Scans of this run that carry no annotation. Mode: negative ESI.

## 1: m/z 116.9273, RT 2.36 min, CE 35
116.9274:100 99.9246:20

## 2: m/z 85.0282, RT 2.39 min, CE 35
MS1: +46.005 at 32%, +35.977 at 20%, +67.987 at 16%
85.0283:100 68.9551:19 57.0332:7 83.0597:6

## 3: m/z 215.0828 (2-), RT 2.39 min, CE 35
79.9562:100 96.9589:64 215.0835:39 66.9649:28 171.1496:27 149.1156:20 116.0706:19 95.9511:14 65.9570:12 125.0962:11 147.1001:11 59.0127:10 398.2100:8 93.0527:6 217.3748:5 187.0968:4 143.9999:4 171.1019:4

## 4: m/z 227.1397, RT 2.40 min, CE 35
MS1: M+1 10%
227.1398:100 114.0550:68 82.0650:11 183.1022:6 112.0756:6 165.0914:5 96.9590:4 183.1496:4 125.0599:4 96.0444:3 57.0334:3 209.0817:2 85.0283:2 156.0117:2 84.0806:2 59.0126:2 80.0493:2 66.0337:2

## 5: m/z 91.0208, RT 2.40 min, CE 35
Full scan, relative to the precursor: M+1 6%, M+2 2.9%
74.9897:100 91.0210:42 59.9662:15 75.9611:12 50.0025:3

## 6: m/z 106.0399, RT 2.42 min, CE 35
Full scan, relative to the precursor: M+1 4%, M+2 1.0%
106.0399:100 65.0133:16 64.0181:10 59.9954:1 63.9612:1 79.0289:1

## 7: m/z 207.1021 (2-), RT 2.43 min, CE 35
207.1023:100 143.0493:13 216.9168:11 163.0757:8 79.9562:6 186.1150:5 185.1072:5 163.0393:4 115.0027:3 71.0127:3 358.2153:3 299.2023:3 216.1080:3 167.0573:3 326.2253:3 163.1123:3 109.0648:3 355.1938:2

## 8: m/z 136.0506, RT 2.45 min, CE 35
136.0510:100 118.0398:63 93.0335:52 65.0020:42 65.0133:38 109.0395:32 108.0204:28 108.0439:26 79.9563:23 69.9237:23 113.9354:23 59.0438:22 67.0290:21 81.9429:19

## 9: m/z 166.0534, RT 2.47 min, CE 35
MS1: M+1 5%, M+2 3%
166.0535:100 79.9562:48 80.9640:4

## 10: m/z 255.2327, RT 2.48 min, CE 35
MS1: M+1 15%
255.2329:100

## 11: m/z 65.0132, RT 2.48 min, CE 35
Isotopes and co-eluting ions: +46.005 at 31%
65.0133:100 64.0055:2 64.9690:1 63.9613:1

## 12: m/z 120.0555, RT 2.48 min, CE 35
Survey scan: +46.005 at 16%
120.0556:100 79.0290:3 65.9973:2 65.0134:2 93.0080:2 77.9754:1 87.9258:1 58.9134:1 65.8828:1

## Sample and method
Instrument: Q Exactive
This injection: material: marine particulate matter on filter; time: 24 hours; treatment: 13C7,15N-labelled homarine; latitude and longitude as deposited: 48.15 N, 123.01 W; dose: 90 nM; method: HILIC negative mode DDA; setting: Puget Sound seawater, 8 m depth, summer
Project: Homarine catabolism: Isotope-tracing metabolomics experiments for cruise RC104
